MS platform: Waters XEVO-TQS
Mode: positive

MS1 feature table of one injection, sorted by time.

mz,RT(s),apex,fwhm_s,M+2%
593.622,951,4.2e6,16,-
593.686,951,4.1e6,13,-
845.363,951,3.9e6,13,-
768.300,951,3.5e6,57,-
616.730,951,3.5e6,13,-
550.031,951,3.5e6,32,-
768.684,951,2.5e6,57,-
619.610,955,6.0e6,38,-
592.982,955,6.0e6,16,-
550.672,955,5.9e6,82,-
550.416,955,5.9e6,57,-
618.842,955,5.9e6,22,-
580.308,955,5.6e6,47,-
593.238,955,5.6e6,22,-
593.302,955,5.4e6,19,-
593.494,955,5.3e6,19,-
620.378,955,4.6e6,22,-
618.074,955,4.4e6,19,-
620.314,955,4.3e6,22,-
619.802,955,4.2e6,22,-
782.829,955,4.1e6,22,-
580.628,955,3.1e6,13,-
768.492,955,3.0e6,70,-
618.778,958,5.0e6,22,-
620.122,958,4.6e6,19,-
618.714,958,4.5e6,19,-
620.442,958,4.2e6,19,-
768.428,958,3.7e6,70,-
620.506,958,3.2e6,22,-
796.719,967,6.0e6,25,-
796.527,967,5.9e6,196,-
823.793,967,5.8e6,22,-
849.652,967,5.7e6,32,-
796.655,967,5.6e6,25,-
796.591,967,5.3e6,165,-
797.423,967,5.2e6,16,-
796.015,967,5.2e6,38,-
796.783,967,4.8e6,16,-
796.207,967,4.7e6,47,-
797.167,967,4.7e6,19,-
822.897,970,6.0e6,38,-
836.018,970,6.0e6,19,-
836.594,970,5.9e6,22,-
823.729,970,5.8e6,16,-
823.089,970,5.7e6,38,-
822.961,970,5.7e6,25,-
796.079,970,5.5e6,133,-
849.460,970,5.5e6,38,-
821.937,970,5.3e6,16,-
607.320,970,5.3e6,41,-
796.847,970,5.0e6,16,-
836.786,970,4.8e6,13,-
811.440,970,4.8e6,25,-
607.000,970,4.8e6,41,-
823.665,970,4.8e6,19,-
849.268,970,4.6e6,32,-
796.911,970,4.5e6,16,-
849.140,970,4.3e6,32,-
837.106,970,4.3e6,22,-
811.312,970,4.3e6,22,-
811.504,970,4.1e6,28,-
849.332,970,3.9e6,32,-
836.402,973,6.1e6,13,-
607.256,973,6.0e6,54,-
836.082,973,6.0e6,13,-
836.146,973,5.9e6,13,-
825.841,973,5.7e6,22,-
825.777,973,5.7e6,38,-
607.064,973,5.6e6,41,-
607.448,973,5.6e6,57,-
579.924,973,5.5e6,54,-
796.143,973,5.5e6,111,-
825.905,973,5.3e6,22,-
838.643,973,5.3e6,25,-
811.376,973,5.3e6,16,-
809.968,973,5.3e6,108,-
579.988,973,5.2e6,51,-
811.248,973,5.2e6,16,-
606.936,973,5.1e6,44,-
848.884,973,5.0e6,32,-
811.632,973,4.6e6,16,-
849.716,973,4.6e6,38,-
826.289,973,4.5e6,16,-
795.951,973,3.9e6,28,-
838.195,977,6.0e6,28,-
550.224,977,5.9e6,51,-
580.180,977,5.8e6,44,-
580.500,977,5.0e6,47,-
580.052,977,4.7e6,54,-
838.067,977,4.5e6,19,-
580.372,977,4.5e6,51,-
607.192,977,4.0e6,35,-
839.539,977,4.0e6,22,-
825.265,980,6.0e6,32,-
810.992,980,5.4e6,19,-
180.599,980,5.2e6,114,-
580.436,980,4.8e6,51,-
552.720,980,4.4e6,47,-
838.771,983,5.9e6,25,-
552.656,983,5.9e6,28,-
180.663,983,5.4e6,79,-
839.347,983,5.3e6,28,-
580.116,986,6.1e6,60,-
580.244,986,5.3e6,47,-
838.963,986,5.2e6,22,-
606.744,986,4.9e6,16,-
825.970,986,4.6e6,25,-
580.564,986,4.3e6,47,-
305.308,989,4.1e6,38,-
770.220,989,3.8e6,54,-
768.044,992,5.3e6,85,-
550.160,992,4.3e6,79,-
606.872,992,4.1e6,19,-
785.326,996,6.0e6,32,-
576.596,996,5.3e6,41,-
617.306,996,4.4e6,47,-
592.342,996,4.4e6,25,-
607.576,996,4.2e6,41,-
847.283,999,4.8e6,25,-
810.736,999,4.7e6,54,-
783.789,1002,4.4e6,25,-
754.474,1002,4.0e6,22,-
742.057,1002,3.9e6,35,-
768.684,1005,4.7e6,28,-
305.500,1005,4.2e6,22,-
808.240,1005,4.1e6,28,-
770.156,1008,5.2e6,32,-
742.185,1008,4.3e6,60,-
742.569,1008,3.3e6,22,-
768.300,1011,5.5e6,161,-
166.002,1011,4.8e6,25,-
768.108,1011,4.8e6,139,-
807.984,1011,3.5e6,32,-
757.483,1015,5.3e6,180,-
783.725,1015,5.2e6,38,-
617.434,1015,4.6e6,47,-
770.284,1015,4.5e6,104,-
768.748,1015,4.5e6,28,-
785.518,1015,4.2e6,44,-
200.958,1015,4.0e6,28,-
785.646,1015,3.9e6,22,-
785.262,1015,3.7e6,28,-
742.313,1018,5.2e6,111,-
590.806,1018,4.8e6,38,-
808.368,1018,4.8e6,76,-
741.993,1018,4.7e6,66,-
808.304,1018,3.8e6,28,-
757.611,1021,6.0e6,133,-
783.277,1021,5.5e6,168,-
742.249,1021,5.4e6,149,-
808.496,1021,4.4e6,28,-
227.910,1021,4.3e6,32,-
768.556,1024,5.2e6,120,-
785.198,1024,4.7e6,57,-
770.092,1024,4.3e6,35,-
592.278,1024,4.1e6,44,-
784.942,1024,4.0e6,41,-
808.560,1024,3.8e6,38,-
784.878,1027,5.9e6,142,-
601.047,1027,5.2e6,35,-
742.505,1027,5.2e6,38,-
228.166,1027,5.0e6,60,-
768.620,1027,4.1e6,28,-
847.155,1030,5.0e6,79,-
783.661,1030,4.6e6,85,-
603.672,1030,3.9e6,63,-
183.096,1030,3.7e6,28,-
124.900,1030,3.5e6,22,-
742.441,1034,5.5e6,152,-
551.952,1034,5.3e6,32,-
228.230,1034,5.2e6,41,-
768.364,1034,4.9e6,117,-
552.016,1034,4.5e6,44,-
144.683,1034,4.3e6,44,-
822.449,1034,3.9e6,16,-
768.492,1037,4.8e6,114,-
808.432,1037,4.3e6,41,-
770.476,1040,4.9e6,101,-
796.015,1040,4.6e6,104,-
158.447,1040,4.2e6,35,-
592.150,1040,3.7e6,19,-
578.260,1043,5.6e6,19,-
742.121,1043,5.2e6,79,-
757.035,1043,5.2e6,161,-
578.388,1043,5.0e6,32,-
785.070,1043,4.9e6,51,-
578.068,1043,4.8e6,60,-
796.655,1043,4.4e6,79,-
770.412,1043,4.2e6,51,-
181.815,1043,3.9e6,28,-
576.532,1046,5.1e6,82,-
619.290,1046,4.2e6,54,-
361.002,1046,3.9e6,35,-
602.904,1046,3.9e6,44,-
138.857,1046,3.8e6,25,-
783.853,1049,6.1e6,196,-
757.227,1049,5.9e6,177,-
576.724,1049,5.0e6,60,-
768.236,1049,4.8e6,101,-
742.569,1049,4.2e6,28,-
781.805,1049,4.1e6,35,-
770.604,1049,3.6e6,51,-
785.006,1053,5.5e6,63,-
812.272,1053,4.9e6,44,-
312.350,1053,4.6e6,28,-
605.272,1053,4.3e6,16,-
785.134,1053,4.3e6,79,-
812.144,1053,3.9e6,35,-
768.428,1056,5.7e6,136,-
578.836,1056,4.9e6,32,-
798.575,1056,3.7e6,38,-
144.619,1056,3.7e6,41,-
576.148,1059,5.1e6,19,-
575.956,1059,4.8e6,66,-
211.201,1059,4.6e6,25,-
600.919,1059,4.5e6,25,-
210.753,1059,3.8e6,19,-
770.348,1062,5.0e6,47,-
131.750,1062,4.9e6,168,-
810.800,1062,4.7e6,32,-
767.980,1062,4.5e6,63,-
361.194,1062,4.3e6,35,-
360.746,1062,4.3e6,38,-
798.191,1062,4.2e6,32,-
312.286,1062,3.9e6,35,-
354.152,1062,3.9e6,19,-
757.547,1065,5.5e6,66,-
228.038,1065,4.8e6,54,-
601.047,1065,4.8e6,47,-
757.675,1065,4.0e6,38,-
138.985,1068,4.9e6,51,-
251.789,1068,4.1e6,51,-
785.518,1068,3.9e6,28,-
742.377,1072,5.6e6,146,-
137.256,1072,5.4e6,54,-
768.620,1072,4.4e6,32,-
742.057,1072,4.3e6,47,-
552.080,1072,4.1e6,41,-
552.464,1072,3.9e6,25,-
755.819,1075,5.4e6,89,-
770.220,1075,4.5e6,28,-
228.358,1075,4.4e6,28,-
361.322,1075,4.3e6,44,-
201.918,1075,3.5e6,41,-
601.559,1078,5.2e6,95,-
247.436,1078,4.8e6,92,-
228.102,1078,4.8e6,130,-
144.683,1078,4.6e6,22,-
552.528,1078,4.6e6,51,-
617.178,1078,4.5e6,66,-
616.986,1078,4.3e6,47,-
123.619,1078,4.3e6,28,-
808.176,1078,4.1e6,73,-
334.243,1078,4.0e6,41,-
783.917,1081,5.9e6,184,-
137.000,1081,5.3e6,85,-
552.592,1081,4.8e6,51,-
754.218,1081,4.5e6,44,-
785.390,1081,4.3e6,82,-
278.805,1084,6.0e6,244,-
361.130,1084,5.1e6,82,-
770.156,1084,4.5e6,60,-
617.370,1084,4.3e6,44,-
808.368,1084,4.2e6,25,-
579.668,1087,5.4e6,38,-
783.661,1087,4.9e6,82,-
785.454,1087,4.8e6,28,-
574.803,1087,4.7e6,73,-
810.736,1087,4.4e6,35,-
552.208,1087,4.3e6,47,-
210.112,1087,3.7e6,22,-
783.405,1091,5.9e6,206,-
311.966,1091,4.2e6,22,-
131.686,1091,3.8e6,22,-
552.272,1091,3.6e6,25,-
131.878,1094,6.1e6,165,-
757.419,1094,5.8e6,152,-
137.128,1094,5.8e6,142,-
617.306,1094,4.9e6,54,-
334.307,1094,4.4e6,41,-
808.560,1094,4.3e6,32,-
278.613,1094,4.1e6,44,-
201.150,1094,3.9e6,19,-
576.212,1097,4.9e6,28,-
578.260,1097,4.9e6,28,-
768.044,1097,4.3e6,47,-
824.241,1097,3.6e6,16,-
784.813,1100,5.9e6,158,-
808.240,1100,5.8e6,25,-
783.341,1100,5.4e6,225,-
810.800,1100,4.6e6,22,-
182.776,1100,4.3e6,25,-
228.230,1100,4.1e6,28,-
228.294,1103,5.4e6,95,-
361.066,1103,5.3e6,66,-
602.904,1103,4.5e6,22,-
312.350,1106,5.1e6,38,-
796.399,1106,5.0e6,54,-
225.733,1106,4.8e6,92,-
279.317,1113,5.6e6,165,-
576.788,1113,5.4e6,28,-
333.795,1113,5.3e6,44,-
810.672,1113,5.0e6,16,-
138.921,1113,4.5e6,120,-
742.057,1116,4.5e6,19,-
770.348,1116,4.3e6,32,-
575.956,1119,5.3e6,32,-
550.800,1119,5.1e6,63,-
576.148,1119,5.1e6,70,-
783.725,1119,4.9e6,92,-
138.728,1119,4.6e6,25,-
334.179,1119,4.4e6,44,-
824.497,1119,4.3e6,25,-
165.042,1122,5.1e6,25,-
311.774,1122,4.6e6,41,-
576.724,1122,4.0e6,22,-
312.414,1122,3.8e6,22,-
226.309,1125,6.1e6,190,-
783.597,1125,5.0e6,60,-
136.808,1125,4.9e6,95,-
305.564,1129,5.7e6,101,-
796.079,1129,4.9e6,32,-
768.172,1132,6.0e6,152,-
576.340,1132,5.1e6,32,-
137.256,1135,5.1e6,25,-
576.532,1135,5.0e6,38,-
742.505,1135,4.9e6,51,-
757.547,1135,4.8e6,16,-
601.431,1135,4.6e6,38,-
576.404,1135,4.4e6,60,-
578.004,1135,4.3e6,16,-
360.938,1138,5.4e6,60,-
360.874,1138,5.1e6,41,-
551.888,1138,4.8e6,82,-
770.412,1138,4.2e6,32,-
578.260,1138,3.9e6,32,-
796.207,1141,4.9e6,54,-
361.258,1141,4.9e6,16,-
768.364,1144,5.8e6,41,-
360.810,1144,5.4e6,16,-
768.428,1144,5.3e6,22,-
164.914,1144,5.1e6,89,-
591.702,1144,4.8e6,82,-
137.064,1151,5.8e6,146,-
136.936,1151,5.6e6,123,-
346.022,1151,5.3e6,22,-
210.176,1151,5.2e6,47,-
601.111,1154,4.8e6,35,-
210.048,1154,4.6e6,57,-
591.638,1154,4.5e6,35,-
124.964,1157,6.1e6,168,-
360.746,1157,4.7e6,41,-
154.798,1160,3.9e6,22,-
227.846,1163,4.5e6,22,-
278.677,1166,6.0e6,193,-
155.182,1166,4.8e6,28,-
810.224,1166,4.5e6,25,-
333.795,1173,5.4e6,25,-
311.838,1176,6.1e6,92,-
333.859,1176,4.0e6,19,-
182.391,1182,4.9e6,85,-
361.194,1185,5.5e6,32,-
121.762,1189,4.5e6,25,-
227.910,1192,5.5e6,174,-
163.249,1192,5.2e6,25,-
757.227,1192,4.6e6,25,-
361.130,1192,4.5e6,25,-
311.902,1195,6.0e6,142,-
227.782,1201,5.4e6,73,-
211.329,1201,5.3e6,28,-
122.146,1201,5.3e6,60,-
158.447,1201,4.8e6,32,-
312.030,1204,5.5e6,44,-
311.966,1208,6.1e6,101,-
155.246,1208,5.7e6,22,-
252.301,1208,5.1e6,44,-
225.029,1220,5.8e6,28,-
187.001,1220,4.5e6,19,-
278.869,1223,6.0e6,28,-
212.033,1223,5.1e6,28,-
162.673,1227,5.6e6,73,-
143.082,1227,4.9e6,32,-
201.470,1227,4.7e6,22,-
121.954,1230,5.9e6,146,-
333.731,1233,5.8e6,57,-
551.504,1233,4.7e6,22,-
121.890,1236,5.9e6,155,-
224.901,1236,5.7e6,28,-
279.125,1236,5.5e6,25,-
165.298,1236,5.3e6,25,-
225.797,1239,6.0e6,32,-
321.696,1239,5.6e6,16,-
122.146,1242,6.0e6,98,-
146.603,1242,5.5e6,44,-
154.862,1246,6.0e6,82,-
187.001,1246,6.0e6,22,-
154.798,1246,5.4e6,35,-
203.262,1249,6.1e6,28,-
185.721,1249,5.9e6,101,-
186.809,1252,5.5e6,28,-
